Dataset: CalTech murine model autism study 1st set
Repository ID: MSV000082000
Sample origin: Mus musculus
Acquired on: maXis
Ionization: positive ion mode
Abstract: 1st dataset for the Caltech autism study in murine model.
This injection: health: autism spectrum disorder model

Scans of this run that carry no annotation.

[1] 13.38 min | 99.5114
98.0039 0.08; 97.0080 0.43; 96.0088 0.14; 92.9442 0.19; 88.0196 0.08; 88.0034 0.30; 87.0033 1.00; 83.9959 0.15; 77.9980 0.17; 74.9348 0.12

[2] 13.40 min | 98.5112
97.0087 0.24; 96.0074 0.24; 90.0081 0.21; 89.0068 0.17; 88.0246 0.53; 88.0043 0.83; 87.9593 0.19; 87.0031 1.00; 78.9984 0.67; 77.9980 0.71

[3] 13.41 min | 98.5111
97.0102 0.69; 96.0076 0.25; 95.0088 0.16; 93.0023 0.21; 88.0025 0.27; 87.0040 1.00; 82.9943 0.26; 81.9570 0.15; 78.9964 0.10

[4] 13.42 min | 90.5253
88.0200 0.03; 88.0032 0.17; 87.0035 1.00; 82.9971 0.06; 79.9962 0.02; 79.0167 0.02; 78.9981 0.07; 77.9988 0.32

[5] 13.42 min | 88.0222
86.0050 0.84; 82.9959 0.16; 77.9977 1.00; 77.0031 0.13

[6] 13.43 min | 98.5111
97.0084 0.60; 96.0047 0.39; 90.9444 0.08; 90.0094 0.42; 89.0012 0.19; 88.0056 0.38; 87.0019 1.00; 77.0213 0.26; 76.9967 0.18

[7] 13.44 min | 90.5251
88.0026 0.08; 87.0030 1.00; 83.9957 0.03; 82.9958 0.04; 78.9973 0.02; 77.9980 0.32

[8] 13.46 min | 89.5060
87.0029 1.00; 86.0058 0.11; 82.9962 0.22; 77.9972 0.31; 76.9989 0.05; 76.9788 0.03

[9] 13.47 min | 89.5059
87.0032 1.00; 86.0046 0.08; 82.9965 0.06; 78.9983 0.02; 77.9983 0.20; 77.0010 0.04

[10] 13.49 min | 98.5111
96.0077 0.30; 90.0107 0.14; 89.9383 0.03; 88.0039 0.23; 87.9807 0.03; 87.0023 1.00; 86.0015 0.04; 85.9194 0.03; 82.9970 0.04; 77.9973 0.20;
74.9361 0.04

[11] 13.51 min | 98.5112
97.0107 0.35; 96.0073 0.40; 95.0139 0.06; 91.0363 0.05; 90.0074 0.12; 89.0079 0.06; 88.0219 0.07; 88.0026 0.22; 87.0039 1.00; 86.9395 0.08;
86.0080 0.12; 79.0149 0.08; 78.0279 0.06; 77.9980 0.77

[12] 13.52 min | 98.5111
97.0099 0.09; 96.9943 0.04; 96.0076 0.51; 95.0093 0.05; 90.9459 0.03; 89.0990 0.04; 88.0048 0.12; 87.9667 0.04; 87.0032 1.00; 86.0067 0.18;
82.9961 0.09; 79.0170 0.06; 78.9983 0.04; 77.9977 0.32

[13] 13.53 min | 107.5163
95.0175 0.36; 93.0169 0.40; 88.9508 0.18; 86.0038 1.00; 77.9949 0.28; 77.0006 0.38

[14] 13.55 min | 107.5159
100.9885 0.08; 99.9466 0.09; 95.0015 0.14; 93.0292 0.22; 93.0145 0.19; 88.9529 0.14; 86.0050 1.00; 77.0003 0.28

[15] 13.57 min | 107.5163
104.0210 0.31; 100.0252 0.25; 98.0149 0.26; 97.9508 0.14; 93.0184 0.86; 87.0040 0.74; 86.0051 1.00; 84.9580 0.14; 81.9972 0.23; 76.9982 0.23

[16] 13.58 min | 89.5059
87.0029 1.00; 86.0062 0.10; 82.9953 0.06; 77.9982 0.35

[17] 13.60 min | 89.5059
87.0032 1.00; 86.0064 0.07; 82.9954 0.09; 77.9979 0.28; 76.9993 0.02

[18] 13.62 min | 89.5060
87.0033 1.00; 86.0048 0.07; 82.9961 0.06; 77.9978 0.28

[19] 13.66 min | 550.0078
538.4970 0.05; 528.9973 0.05; 527.9858 0.06; 527.4919 0.17; 526.9926 1.00; 526.4991 0.04; 525.9981 0.09; 467.2438 0.03; 423.9297 0.03; 362.8069 0.03;
304.1820 0.03; 229.9268 0.03; 133.9708 0.04; 115.9594 0.17

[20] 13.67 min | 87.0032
87.0040 0.73; 84.0133 1.00; 83.0005 0.29; 81.9933 0.30; 77.0003 0.45; 75.0090 0.81

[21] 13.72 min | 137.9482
137.9478 0.75; 135.9771 0.09; 127.0348 0.10; 126.9721 0.15; 126.0397 0.09; 121.0203 0.08; 118.9650 0.09; 117.9567 0.12; 116.9654 0.08; 109.9421 0.22;
99.9465 1.00; 98.9753 0.12; 90.9465 0.42; 90.9278 0.09

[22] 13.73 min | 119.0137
119.0149 0.10; 114.9642 0.06; 108.0163 1.00; 104.9396 0.14; 99.9567 0.14; 99.0086 0.08; 98.8929 0.07; 94.9428 0.10; 90.8985 0.09; 90.0051 0.09;
85.9459 0.08

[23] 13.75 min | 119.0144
119.0156 0.13; 115.9659 0.17; 113.9620 0.06; 112.9770 0.23; 109.0037 0.19; 108.0135 1.00; 107.0167 0.14; 104.1428 0.10; 100.0141 0.10; 99.0040 0.07;
98.9548 0.06; 97.0119 0.11

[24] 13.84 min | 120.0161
120.0133 0.03; 117.0129 0.07; 114.9605 0.03; 113.9631 0.11; 112.9789 0.21; 111.9665 0.38; 109.0333 0.05; 108.0134 1.00; 105.0141 0.04; 99.0068 0.10;
96.9945 0.03; 96.9408 0.05; 84.9917 0.05; 80.9383 0.04

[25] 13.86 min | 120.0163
118.0358 0.07; 117.0166 0.08; 113.9623 0.20; 112.9799 0.22; 111.9654 0.14; 110.0130 0.11; 109.0167 0.16; 108.0142 1.00; 99.0081 0.22; 90.0046 0.10;
89.9609 0.10; 88.0023 0.07; 87.0047 0.12; 85.0053 0.08

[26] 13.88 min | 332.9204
309.9037 0.85; 308.8973 1.00; 290.8801 0.19; 283.9218 0.18; 281.9104 0.51; 263.9075 0.23; 255.8956 0.18; 254.8864 0.22; 245.8906 0.19; 244.0254 0.21;
240.9109 0.38; 208.8813 0.27; 204.8915 0.30; 190.8837 0.26

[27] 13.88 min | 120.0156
118.0137 0.12; 117.0139 0.08; 113.9618 0.08; 112.9771 0.14; 111.9687 0.28; 109.9933 0.06; 108.0137 1.00; 102.0909 0.05; 99.9497 0.06; 99.0106 0.15;
97.0056 0.09; 96.0097 0.14; 89.9647 0.09; 77.0066 0.10

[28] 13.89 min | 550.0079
539.0132 0.03; 538.5016 0.11; 528.4858 0.04; 527.9969 0.07; 527.4933 0.24; 526.9914 1.00; 526.9398 0.03; 526.4869 0.03; 525.9860 0.07; 321.9278 0.04;
133.9689 0.06; 115.9583 0.19; 113.9629 0.03; 95.0101 0.05

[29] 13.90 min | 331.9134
324.9380 0.25; 310.9047 0.25; 309.9029 1.00; 308.8885 0.21; 303.0919 0.16; 290.9035 0.31; 290.8761 0.19; 281.9105 0.27; 236.8756 0.25; 229.8947 0.18;
218.8681 0.43; 190.8746 0.22; 186.8852 0.18; 128.8686 0.18

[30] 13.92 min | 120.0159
118.0148 0.06; 114.9810 0.06; 113.9616 0.23; 112.9785 0.07; 111.9666 0.28; 110.0099 0.05; 109.0117 0.13; 108.0145 1.00; 107.9825 0.06; 99.0087 0.15;
97.9529 0.04; 96.0091 0.10; 84.9233 0.04; 83.9951 0.05

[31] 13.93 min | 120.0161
113.9619 0.17; 112.9780 0.11; 111.9671 0.28; 109.0118 0.08; 108.0139 1.00; 100.9411 0.04; 99.0099 0.25; 97.0100 0.10; 96.0070 0.06; 79.9429 0.05

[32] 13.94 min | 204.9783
204.9767 0.44; 193.9854 0.21; 181.9893 0.19; 176.9809 0.56; 175.9752 0.31; 162.9654 0.40; 158.9740 1.00; 157.9855 0.32; 141.9563 0.21; 132.9588 0.30;
131.9606 0.23; 123.9634 0.19; 121.9664 0.39; 113.9620 0.21

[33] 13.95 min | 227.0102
222.9975 0.18; 203.9929 0.33; 186.9479 0.13; 186.0405 0.11; 185.9816 1.00; 158.0139 0.19; 157.9856 0.53; 144.9769 0.15; 143.9588 0.23; 140.0006 0.38;
125.9826 0.16; 116.9846 0.18; 113.9626 0.39; 98.9747 0.45

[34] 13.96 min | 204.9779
204.9793 0.61; 201.0032 0.15; 185.9816 0.20; 183.0264 0.30; 176.9825 0.28; 175.9732 0.42; 172.9688 0.16; 162.9651 0.14; 158.9743 1.00; 141.9585 0.23;
132.9580 0.20; 131.9593 0.14; 121.9659 0.42; 113.9624 0.15

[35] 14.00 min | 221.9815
221.9821 0.13; 208.9603 0.26; 192.9996 0.17; 182.9845 0.68; 178.0726 0.15; 161.9857 0.14; 160.9630 0.14; 159.9661 0.77; 156.9880 0.15; 141.9574 1.00;
140.9657 0.14; 139.9964 0.17; 98.9750 0.16; 97.9651 0.17

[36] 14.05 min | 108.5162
99.9482 0.11; 98.0128 0.02; 97.9505 0.04; 96.9998 0.04; 96.0092 0.15; 95.9900 0.02; 95.0117 0.04; 89.9899 0.03; 87.0027 1.00; 86.0060 0.12;
82.9964 0.11; 82.0008 0.02; 77.9986 0.23; 77.0009 0.11

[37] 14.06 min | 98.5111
96.0089 0.26; 90.9460 0.04; 90.0081 0.03; 89.9602 0.02; 88.0056 0.02; 87.0029 1.00; 77.9985 0.47; 77.8846 0.05; 76.9985 0.03

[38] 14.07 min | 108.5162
99.9479 0.11; 98.9506 0.03; 96.9977 0.04; 96.0081 0.12; 95.0106 0.07; 90.9471 0.04; 89.9623 0.04; 87.0034 1.00; 86.0050 0.21; 82.9975 0.12;
81.9985 0.08; 78.0213 0.03; 77.9976 0.39; 76.9953 0.02

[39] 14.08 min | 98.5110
97.0096 0.17; 96.0093 0.38; 92.0011 0.04; 90.9499 0.04; 89.9635 0.04; 89.0071 0.04; 87.0038 1.00; 85.9940 0.07; 85.9426 0.04; 82.9942 0.11;
77.9987 0.42; 76.9985 0.10

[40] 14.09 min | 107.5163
104.0229 0.79; 98.0123 0.79; 97.9548 0.76; 95.0091 0.67; 90.9364 1.00; 88.9364 0.82

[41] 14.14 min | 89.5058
88.0033 0.02; 87.0026 1.00; 86.0054 0.13; 82.9957 0.05; 77.9979 0.16

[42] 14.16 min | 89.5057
88.0052 0.03; 87.0029 1.00; 86.9236 0.03; 86.0062 0.13; 82.9945 0.06; 77.9984 0.31; 76.9997 0.07

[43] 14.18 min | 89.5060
87.0033 1.00; 86.0032 0.08; 82.9948 0.07; 77.9980 0.40; 76.9990 0.06

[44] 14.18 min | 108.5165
105.0172 0.09; 100.9892 0.05; 99.9484 0.04; 99.0110 0.16; 98.0140 0.09; 96.0088 0.88; 95.0109 0.17; 92.0023 0.08; 90.9038 0.08; 87.0038 1.00;
86.0054 0.17; 82.9973 0.10; 77.9960 0.67; 77.0000 0.27

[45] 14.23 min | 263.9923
221.9758 0.84; 203.9732 0.15; 193.9848 0.23; 175.9772 1.00; 173.9748 0.21; 172.9791 0.14; 159.9756 0.29; 159.9520 0.20; 157.9647 0.46; 155.9706 0.16;
151.9855 0.13; 149.9594 0.19; 142.9962 0.13; 131.9472 0.37

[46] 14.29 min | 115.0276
100.9404 0.51; 90.9468 1.00; 74.9387 0.31

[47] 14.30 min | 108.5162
105.0196 0.55; 96.0083 1.00; 94.0228 0.56; 91.0314 0.55; 88.9523 0.31; 87.0050 0.22; 80.9989 0.60; 77.9982 0.60

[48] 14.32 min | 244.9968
221.9785 1.00; 204.9777 0.71; 203.9648 0.25; 193.9873 0.26; 176.9835 0.24; 175.9752 0.75; 173.9852 0.24; 171.1265 0.20; 158.9724 0.39; 157.9635 0.23;
156.9769 0.25; 131.9504 0.44; 129.9590 0.21; 128.9505 0.20

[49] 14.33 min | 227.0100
204.0177 0.17; 186.9837 0.21; 186.0035 0.16; 185.9823 0.43; 176.0246 0.22; 162.9896 0.15; 158.9836 0.15; 158.0107 1.00; 157.9938 0.37; 143.9947 0.32;
140.0001 0.92; 125.9850 0.22; 113.9630 0.23; 98.9752 0.67

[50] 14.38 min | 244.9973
222.9853 0.53; 221.9810 0.25; 204.9814 0.43; 203.9784 0.19; 193.9873 0.34; 176.9858 0.20; 175.9766 0.60; 158.9720 1.00; 157.9652 0.41; 156.9802 0.49;
150.9654 0.35; 149.9585 0.20; 142.9526 0.22; 128.9553 0.17

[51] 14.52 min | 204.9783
204.9817 0.59; 193.9882 0.40; 183.0237 0.27; 181.9914 0.31; 177.9904 0.26; 176.9830 1.00; 175.9769 0.54; 164.9794 0.23; 158.9684 1.00; 149.9623 0.21;
147.9157 0.16; 145.0128 0.37; 140.9645 0.14; 132.9527 0.20

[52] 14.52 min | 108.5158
98.9850 1.00; 96.0073 0.34; 94.0673 0.28; 94.0440 0.24; 87.0042 0.59

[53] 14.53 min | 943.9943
943.9898 1.00; 865.7679 0.11; 764.7932 0.09; 752.4333 0.11; 748.7889 0.12; 733.6873 0.12; 732.0839 0.08; 645.0961 0.08; 633.2390 0.11; 629.5640 0.11;
627.1285 0.11; 590.7028 0.09; 572.0720 0.08; 333.2001 0.11

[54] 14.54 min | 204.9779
204.9811 0.40; 193.9853 0.16; 183.0236 0.38; 181.9899 0.14; 176.9855 0.72; 163.0150 0.11; 160.9728 0.14; 159.0100 0.13; 158.9729 1.00; 158.8941 0.13;
158.0121 0.13; 145.0078 0.17; 142.9549 0.18; 132.9579 0.55

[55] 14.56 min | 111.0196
99.0136 0.14; 96.0077 0.31; 92.0017 0.23; 88.9995 0.24; 87.0023 1.00; 77.9990 0.30

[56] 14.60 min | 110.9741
100.0242 0.21; 99.0119 0.44; 98.9971 0.27; 98.9755 0.23; 96.9992 0.14; 87.0038 0.50; 77.9984 1.00; 75.0076 0.16

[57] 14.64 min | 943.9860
943.9857 1.00; 738.3388 0.09; 738.0390 0.09; 689.0837 0.10; 642.8326 0.11; 578.7252 0.13; 572.9008 0.12; 561.3159 0.10; 511.2512 0.13; 483.3322 0.14;
416.9696 0.09; 361.9461 0.13; 263.9480 0.12; 248.1973 0.10

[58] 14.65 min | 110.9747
110.9748 0.45; 106.0159 0.77; 100.0132 0.25; 99.9473 0.21; 99.0133 1.00; 96.0058 0.19; 88.0029 0.23; 87.0042 0.50; 86.9096 0.09; 82.9980 0.23;
78.9979 0.84; 77.9973 0.26

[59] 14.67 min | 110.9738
110.9719 0.33; 99.0111 1.00; 97.0209 0.22; 96.0077 0.68; 88.9547 0.20; 88.0239 0.23; 87.0031 0.99; 82.9961 0.23; 81.9357 0.13; 77.9989 0.25

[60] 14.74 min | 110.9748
110.9742 0.61; 92.8957 0.12; 88.9641 0.12; 88.0041 0.47; 87.0044 0.26; 86.9916 0.19; 84.0152 0.29; 79.0012 0.18; 77.9976 1.00

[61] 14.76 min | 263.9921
223.0465 0.23; 221.9829 1.00; 203.9699 0.33; 194.9987 0.20; 193.9878 0.29; 191.9680 0.16; 179.0916 0.16; 175.9734 0.65; 173.9779 0.14; 153.0075 0.15;
131.9528 0.19; 129.9661 0.15; 116.9848 0.22; 98.9744 0.30

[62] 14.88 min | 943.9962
943.9849 1.00; 807.2802 0.09; 765.8672 0.07; 705.2057 0.10; 700.1735 0.09; 675.8162 0.07; 654.2407 0.09; 614.8986 0.12; 560.7324 0.07; 525.7371 0.09;
492.7446 0.08; 416.7509 0.09; 407.8369 0.08; 379.8223 0.10

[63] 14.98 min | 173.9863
155.9718 0.63; 150.9670 0.79; 149.9365 0.18; 142.9518 0.32; 138.9524 0.15; 132.9577 1.00; 131.9998 0.16; 131.9505 0.14; 130.9954 0.16; 128.9834 0.15;
111.9825 0.33; 98.9733 0.21; 90.9478 0.20; 84.9594 0.27

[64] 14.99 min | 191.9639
173.9485 0.20; 161.0141 0.15; 150.9666 0.69; 149.0122 0.41; 148.9737 0.24; 146.9998 0.12; 142.9561 0.32; 132.9566 1.00; 131.0028 0.18; 128.0292 0.12;
118.9496 0.16; 116.9636 0.12; 108.0521 0.13; 100.9708 0.16

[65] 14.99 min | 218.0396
192.9729 0.12; 191.9688 0.16; 177.0049 0.27; 174.9868 0.21; 173.9857 0.61; 159.0042 0.15; 155.9720 1.00; 150.9647 0.53; 147.0008 0.15; 142.9559 0.13;
132.9574 0.88; 116.9869 0.48; 101.9424 0.11; 98.9749 0.40

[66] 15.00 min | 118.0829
118.0854 1.00; 116.0721 0.07; 113.9619 0.10; 102.0117 0.07; 101.9527 0.05; 98.9743 0.56; 81.9614 0.07; 79.9976 0.03; 75.9442 0.06; 74.9316 0.04
